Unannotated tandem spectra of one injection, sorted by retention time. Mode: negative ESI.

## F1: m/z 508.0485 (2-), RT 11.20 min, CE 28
840.1390 100
841.1431 76
420.5724 33
420.0696 30
405.5636 14
842.1500 14
841.0668 12
421.0815 11
751.1658 11
407.0774 11
811.1384 11
812.1297 9
331.5159 9
796.1198 8
359.4167 8
398.5723 8
134.0231 7
797.1568 7

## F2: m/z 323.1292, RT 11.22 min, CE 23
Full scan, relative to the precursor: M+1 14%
101.0215 100
143.0672 83
113.0214 71
238.0481 62
119.0309 62
279.1023 53
117.0508 43
181.0651 40
175.0372 31
147.0412 27
196.9906 26
223.9772 23
135.0432 18
119.0515 18
119.0182 18
111.0063 18
148.9871 17
289.0178 17

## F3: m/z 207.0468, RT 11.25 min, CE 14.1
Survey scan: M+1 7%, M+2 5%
189.0343 100
114.9991 68
115.0189 28
190.0360 22
147.0217 20
162.9965 16
103.0214 11
169.8500 8
133.0083 8
189.0656 7
136.9861 4

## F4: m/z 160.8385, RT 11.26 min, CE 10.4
160.8368 100
114.9803 25
118.0283 18
107.0462 5

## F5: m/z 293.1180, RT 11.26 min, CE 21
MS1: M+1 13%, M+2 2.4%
131.0682 100
113.0237 22
101.0208 21
119.0330 20
132.9823 14
113.0542 14
134.0202 9
132.0711 8
116.9975 7
141.0173 6
213.9097 6
236.0901 6
130.0821 6
274.9742 5
118.0245 5
129.0476 5
115.0608 5
173.0804 4

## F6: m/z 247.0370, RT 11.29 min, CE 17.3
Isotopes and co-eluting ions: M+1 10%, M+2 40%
114.9986 100
141.0165 85
111.0051 57
175.0260 53
119.0143 51
232.0605 47
192.9587 40
129.0120 39
205.0456 31
134.9803 31
148.0367 31
112.0459 30
115.0368 29
142.9882 28
229.1030 27
113.0227 23
229.9248 21
173.0506 20

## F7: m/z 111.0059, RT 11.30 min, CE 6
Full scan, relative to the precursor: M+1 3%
111.0050 100

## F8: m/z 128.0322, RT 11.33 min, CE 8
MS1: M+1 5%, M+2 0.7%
128.0323 100

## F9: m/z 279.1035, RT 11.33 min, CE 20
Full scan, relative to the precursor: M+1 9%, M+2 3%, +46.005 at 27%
117.0529 100
101.0189 46
119.0292 42
113.0206 41
279.1047 37
118.0549 24
220.8421 17
243.8301 16
101.0529 14
100.0459 11
159.0588 9
160.9883 9
156.9231 8
238.0470 8
112.0129 7
201.8275 6
194.0515 5
125.0212 5

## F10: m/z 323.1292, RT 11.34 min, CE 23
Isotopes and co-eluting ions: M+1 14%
143.0677 100
181.0687 47
101.0214 45
117.0521 29
113.0213 27
163.0547 23
119.0319 22
115.0293 19
183.0084 18
103.0466 18
113.0049 16
165.0475 15
161.0416 14
100.0825 14
149.0429 13
238.0469 12
175.0429 10
114.0261 9

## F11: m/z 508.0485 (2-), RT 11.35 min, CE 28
840.1390 100
841.1402 63
420.5700 21
842.1425 20
812.1520 16
840.0676 13
420.0671 13
118.0247 12
421.0688 11
281.0644 9
151.0007 9
723.1336 8
485.0869 8
436.9335 7
811.1356 7
474.2052 6
359.0018 6
576.0907 6

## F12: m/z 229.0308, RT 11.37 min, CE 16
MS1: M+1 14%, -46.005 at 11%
136.9841 100
111.0054 39
128.0288 13
113.0323 9
143.0758 8
145.0946 7
171.0704 7
133.9710 6
137.9851 6
172.8720 5
186.0743 4
112.0092 4
189.0818 4
195.0311 4
154.9904 3
185.0889 3
115.0811 3
202.0056 3

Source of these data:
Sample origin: Homo sapiens
MS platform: Agilent 6550 QTOF
Method: HILIC negative mode
Clinical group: unexplained infertility
Material: follicular fluid
This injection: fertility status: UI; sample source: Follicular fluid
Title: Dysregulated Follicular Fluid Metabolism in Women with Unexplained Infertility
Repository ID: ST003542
